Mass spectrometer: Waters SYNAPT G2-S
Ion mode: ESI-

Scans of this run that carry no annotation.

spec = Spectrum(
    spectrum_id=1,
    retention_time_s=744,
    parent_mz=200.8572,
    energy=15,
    mass=[99.9264, 100.9245, 101.9242, 105.0325, 200.8609],
    I=[100, 10, 48, 16, 48]
)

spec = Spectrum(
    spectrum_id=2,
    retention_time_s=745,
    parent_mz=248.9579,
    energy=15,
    mass=[112.9836, 116.9305, 181.0481, 207.9851, 225.8015],
    I=[100, 22, 29, 73, 30]
)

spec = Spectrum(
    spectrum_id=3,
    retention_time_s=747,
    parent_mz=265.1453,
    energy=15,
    mass=[79.9577, 96.9594, 133.9139, 184.8656, 215.7556, 265.1465],
    I=[14, 70, 16, 8, 5, 100]
)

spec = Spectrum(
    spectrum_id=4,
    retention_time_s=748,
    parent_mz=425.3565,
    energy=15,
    mass=[81.0344, 89.0205, 99.9251, 100.9328, 102.9370, 102.9569, 105.0168, 138.9088, 162.9046, 185.0179, 202.9836, 216.0363, 217.8876, 222.8712, 273.0923, 280.0689, 343.1533, 390.0343],
    I=[100, 69, 51, 47, 45, 44, 40, 55, 40, 58, 51, 58, 38, 47, 42, 71, 40, 40]
)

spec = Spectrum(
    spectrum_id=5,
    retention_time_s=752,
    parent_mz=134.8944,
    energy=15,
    mass=[50.2142, 70.1768, 83.3194, 99.9247, 134.8914, 134.8973],
    I=[40, 27, 21, 100, 80, 33]
)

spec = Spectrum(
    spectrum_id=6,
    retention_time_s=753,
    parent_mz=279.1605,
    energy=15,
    mass=[63.9136, 96.9602, 97.1020, 107.9455, 157.8972, 168.0425, 177.0142, 183.0036, 192.9876, 196.0682, 235.0394, 279.1620],
    I=[7, 36, 11, 6, 3, 8, 5, 6, 15, 5, 4, 100]
)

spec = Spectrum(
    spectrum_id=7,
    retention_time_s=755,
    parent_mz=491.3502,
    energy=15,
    mass=[101.9323, 102.9584, 112.9866, 117.0156, 139.0010, 176.8924, 179.0270, 186.9676, 201.0293, 206.8981, 238.8391, 272.1796, 295.2382, 297.1478, 302.0062, 380.1674, 446.3509, 448.3428],
    I=[37, 100, 35, 53, 49, 43, 59, 39, 67, 31, 49, 98, 43, 71, 57, 39, 33, 41]
)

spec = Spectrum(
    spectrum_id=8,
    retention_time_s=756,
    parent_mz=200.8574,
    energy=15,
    mass=[99.9264, 116.9297, 163.9716],
    I=[100, 8, 20]
)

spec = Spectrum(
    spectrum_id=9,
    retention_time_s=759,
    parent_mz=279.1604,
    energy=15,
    mass=[63.0436, 96.9581, 96.9620, 97.0451, 97.9481, 97.9604, 136.9901, 137.9991, 141.9033, 155.0296, 199.8480, 250.8828, 262.9955, 265.0993, 279.1610],
    I=[2, 4, 22, 2, 3, 2, 3, 2, 2, 4, 2, 3, 2, 2, 100]
)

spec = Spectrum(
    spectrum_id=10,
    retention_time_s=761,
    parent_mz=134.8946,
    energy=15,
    mass=[81.0141, 93.0353, 101.9953, 108.0245, 131.9309, 134.8934],
    I=[32, 22, 21, 22, 33, 100]
)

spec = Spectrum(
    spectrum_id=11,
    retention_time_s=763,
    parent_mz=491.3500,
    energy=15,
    mass=[85.9553, 116.9266, 118.9232, 124.9302, 126.1000, 206.8793, 216.9921, 221.1158, 262.8899, 298.1508, 313.2514, 332.2688, 339.1784, 348.2225, 376.8326, 425.0974, 430.0608, 445.3461],
    I=[32, 21, 21, 20, 21, 23, 22, 33, 62, 41, 49, 23, 48, 23, 27, 21, 21, 100]
)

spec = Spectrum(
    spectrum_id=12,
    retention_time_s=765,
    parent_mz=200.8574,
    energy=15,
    mass=[83.9317, 99.9262, 100.9250],
    I=[38, 40, 100]
)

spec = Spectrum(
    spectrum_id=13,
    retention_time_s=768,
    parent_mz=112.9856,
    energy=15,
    mass=[99.9264],
    I=[100]
)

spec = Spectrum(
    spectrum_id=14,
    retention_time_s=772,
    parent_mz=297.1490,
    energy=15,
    mass=[116.9232, 119.0498, 120.0512, 132.0590, 143.1088, 181.1580, 182.8766, 183.0108, 184.0149, 184.0218, 185.0258, 191.8402, 227.1076, 237.0543, 238.8337, 253.2533, 297.1480],
    I=[2, 20, 2, 3, 2, 2, 3, 94, 15, 4, 3, 5, 2, 2, 3, 3, 100]
)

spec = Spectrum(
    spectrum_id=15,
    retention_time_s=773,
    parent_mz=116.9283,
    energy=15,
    mass=[50.8705, 99.9245, 100.1611],
    I=[28, 100, 58]
)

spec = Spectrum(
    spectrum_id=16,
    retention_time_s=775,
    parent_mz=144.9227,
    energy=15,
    mass=[100.9338, 110.5943, 116.9292, 117.9278],
    I=[100, 54, 40, 86]
)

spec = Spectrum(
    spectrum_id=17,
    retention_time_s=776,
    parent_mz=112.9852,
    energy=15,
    mass=[99.9267],
    I=[100]
)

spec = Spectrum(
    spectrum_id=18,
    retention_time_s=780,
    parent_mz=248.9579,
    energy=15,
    mass=[99.9079, 105.0167, 120.8746, 127.0354, 143.0074, 167.0482, 177.8680, 210.0750],
    I=[57, 73, 41, 100, 43, 78, 57, 49]
)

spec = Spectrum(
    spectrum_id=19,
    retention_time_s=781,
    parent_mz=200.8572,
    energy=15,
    mass=[99.9255, 100.9247, 111.8567, 116.9400, 162.9986, 200.8601],
    I=[100, 58, 27, 39, 31, 19]
)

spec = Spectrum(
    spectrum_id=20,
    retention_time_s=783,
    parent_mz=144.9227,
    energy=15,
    mass=[71.6466, 85.0658, 99.9265],
    I=[51, 44, 100]
)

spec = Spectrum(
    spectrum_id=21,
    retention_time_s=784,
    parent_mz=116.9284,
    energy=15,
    mass=[81.3429, 99.9251, 116.9284],
    I=[100, 70, 78]
)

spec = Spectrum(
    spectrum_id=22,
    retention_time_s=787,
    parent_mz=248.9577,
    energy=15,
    mass=[99.9258, 112.9841, 115.9205, 135.0439, 155.0118, 165.9874, 169.0660, 206.1539],
    I=[85, 56, 85, 59, 59, 100, 85, 100]
)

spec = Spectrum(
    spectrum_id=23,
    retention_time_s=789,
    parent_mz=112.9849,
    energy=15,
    mass=[57.6561, 99.9243],
    I=[41, 100]
)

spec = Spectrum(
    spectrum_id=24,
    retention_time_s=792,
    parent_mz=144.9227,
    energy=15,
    mass=[50.0524, 68.9445, 83.9300, 99.9268],
    I=[24, 44, 100, 46]
)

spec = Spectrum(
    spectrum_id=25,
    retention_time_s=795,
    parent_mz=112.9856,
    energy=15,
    mass=[52.1110, 56.3984, 84.3154],
    I=[100, 88, 98]
)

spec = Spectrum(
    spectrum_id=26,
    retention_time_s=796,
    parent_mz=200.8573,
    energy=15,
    mass=[99.9234, 99.9267, 200.8554],
    I=[75, 69, 100]
)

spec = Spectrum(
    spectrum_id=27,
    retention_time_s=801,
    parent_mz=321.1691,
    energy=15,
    mass=[59.9229, 80.9654, 96.9596, 145.0162, 145.0622, 178.9916, 181.1488, 183.0097, 197.0257, 198.9998, 209.0273, 211.0239, 221.0216, 223.0408, 234.9924, 239.0750, 257.0005, 321.1667],
    I=[25, 41, 32, 29, 17, 24, 23, 100, 69, 30, 55, 43, 16, 20, 18, 33, 26, 15]
)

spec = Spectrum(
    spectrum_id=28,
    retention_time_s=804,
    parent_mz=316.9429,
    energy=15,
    mass=[96.9603, 103.9462, 112.9858, 113.1411, 116.9272, 123.0056, 161.0163, 164.0353, 175.0561, 180.9675, 180.9756, 181.1359, 201.8460, 259.0921, 313.0418],
    I=[7, 7, 100, 12, 22, 10, 24, 13, 13, 29, 7, 11, 8, 7, 12]
)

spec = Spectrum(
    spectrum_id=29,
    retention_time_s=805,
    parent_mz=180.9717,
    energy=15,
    mass=[109.9342, 110.3701, 162.8728],
    I=[50, 81, 100]
)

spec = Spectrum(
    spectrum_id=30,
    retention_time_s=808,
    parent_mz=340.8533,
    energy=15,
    mass=[102.9341, 120.8886, 148.8960, 152.9034, 160.8675, 167.9960, 176.8520, 180.8794, 191.9494, 192.9898, 216.9867, 219.8239, 222.8666, 256.9962, 260.8304, 275.1660, 281.7988, 324.9123],
    I=[100, 9, 10, 9, 8, 8, 13, 7, 8, 7, 18, 7, 9, 10, 7, 20, 8, 10]
)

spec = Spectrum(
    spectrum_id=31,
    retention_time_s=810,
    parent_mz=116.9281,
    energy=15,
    mass=[99.9259, 100.9246, 116.9279],
    I=[100, 39, 64]
)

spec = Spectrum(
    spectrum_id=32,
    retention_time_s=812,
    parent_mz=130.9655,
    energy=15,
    mass=[92.0974],
    I=[100]
)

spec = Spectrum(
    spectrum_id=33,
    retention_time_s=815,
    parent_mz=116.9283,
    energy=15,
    mass=[99.9257, 100.9260, 103.8629, 116.9281],
    I=[100, 12, 9, 63]
)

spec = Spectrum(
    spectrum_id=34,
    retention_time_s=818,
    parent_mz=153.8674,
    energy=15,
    mass=[91.3101],
    I=[100]
)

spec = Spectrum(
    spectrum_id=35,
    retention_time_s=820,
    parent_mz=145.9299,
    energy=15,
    mass=[55.5129, 100.1534],
    I=[100, 86]
)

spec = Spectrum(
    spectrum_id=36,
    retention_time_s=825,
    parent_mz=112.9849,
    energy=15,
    mass=[99.9249],
    I=[100]
)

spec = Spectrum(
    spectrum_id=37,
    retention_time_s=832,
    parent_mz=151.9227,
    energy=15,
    mass=[152.0425],
    I=[100]
)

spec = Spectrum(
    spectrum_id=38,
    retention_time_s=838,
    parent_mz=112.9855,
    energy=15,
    mass=[99.9226],
    I=[100]
)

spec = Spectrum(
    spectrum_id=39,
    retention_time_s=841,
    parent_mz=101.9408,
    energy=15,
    mass=[72.7675],
    I=[100]
)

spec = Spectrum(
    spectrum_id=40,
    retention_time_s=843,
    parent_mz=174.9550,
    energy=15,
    mass=[132.9272],
    I=[100]
)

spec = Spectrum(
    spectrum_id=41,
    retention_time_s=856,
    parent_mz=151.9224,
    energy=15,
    mass=[114.9578],
    I=[100]
)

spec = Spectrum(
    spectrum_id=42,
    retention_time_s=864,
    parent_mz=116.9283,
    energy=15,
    mass=[99.9265, 116.9258],
    I=[85, 100]
)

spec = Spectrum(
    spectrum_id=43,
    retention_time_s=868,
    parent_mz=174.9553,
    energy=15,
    mass=[130.9623, 174.9553],
    I=[48, 100]
)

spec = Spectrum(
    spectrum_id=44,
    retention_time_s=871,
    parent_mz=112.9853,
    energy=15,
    mass=[52.9721],
    I=[100]
)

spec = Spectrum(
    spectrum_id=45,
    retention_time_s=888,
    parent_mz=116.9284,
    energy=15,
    mass=[86.7415],
    I=[100]
)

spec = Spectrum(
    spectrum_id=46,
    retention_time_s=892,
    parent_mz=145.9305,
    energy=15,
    mass=[145.1672],
    I=[100]
)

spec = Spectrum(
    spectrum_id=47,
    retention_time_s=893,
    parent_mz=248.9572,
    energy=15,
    mass=[136.0530, 159.4760, 166.8649, 233.9367],
    I=[75, 100, 41, 54]
)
